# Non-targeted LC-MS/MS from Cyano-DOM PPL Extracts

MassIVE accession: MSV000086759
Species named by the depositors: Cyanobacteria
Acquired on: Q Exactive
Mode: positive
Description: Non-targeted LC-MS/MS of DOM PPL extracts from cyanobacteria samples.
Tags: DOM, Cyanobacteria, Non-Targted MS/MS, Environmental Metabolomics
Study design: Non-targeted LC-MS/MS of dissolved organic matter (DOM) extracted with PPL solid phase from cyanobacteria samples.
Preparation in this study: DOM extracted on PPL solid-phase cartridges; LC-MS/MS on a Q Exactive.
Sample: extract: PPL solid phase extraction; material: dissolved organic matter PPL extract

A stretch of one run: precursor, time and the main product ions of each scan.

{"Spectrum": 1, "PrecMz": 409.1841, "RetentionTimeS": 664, "msms": {"55.055": 0.04, "57.070": 0.40, "59.990": 0.15, "72.081": 0.02, "74.096": 0.03, "86.097": 0.01, "89.042": 0.04, "89.060": 0.01, "95.086": 0.01, "116.053": 0.70, "128.144": 0.03, "130.068": 0.01, "172.115": 1.00, "204.088": 0.23, "392.300": 0.01}}

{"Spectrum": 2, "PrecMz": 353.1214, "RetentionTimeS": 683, "msms": {"55.055": 0.05, "57.070": 0.28, "59.990": 0.15, "69.070": 0.01, "72.081": 0.02, "88.022": 0.16, "89.042": 0.05, "95.086": 0.01, "109.101": 0.01, "116.053": 1.00, "118.069": 0.01, "123.081": 0.01, "128.143": 0.03, "130.069": 0.01, "148.025": 0.08, "172.115": 0.87, "204.088": 0.27, "312.327": 0.01}}

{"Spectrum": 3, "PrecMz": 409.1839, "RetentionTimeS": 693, "msms": {"55.054": 0.05, "57.070": 0.43, "59.990": 0.16, "72.081": 0.02, "74.097": 0.02, "89.042": 0.05, "89.060": 0.02, "95.086": 0.01, "116.053": 0.74, "121.101": 0.01, "128.143": 0.03, "130.069": 0.01, "172.115": 1.00, "204.088": 0.22, "392.297": 0.01}}

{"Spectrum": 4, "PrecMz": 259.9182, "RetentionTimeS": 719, "msms": {"72.997": 0.02, "179.880": 0.05, "197.891": 0.21, "202.896": 0.06, "207.969": 0.03, "215.901": 0.12, "220.907": 1.00, "238.918": 0.68, "238.943": 0.08}}
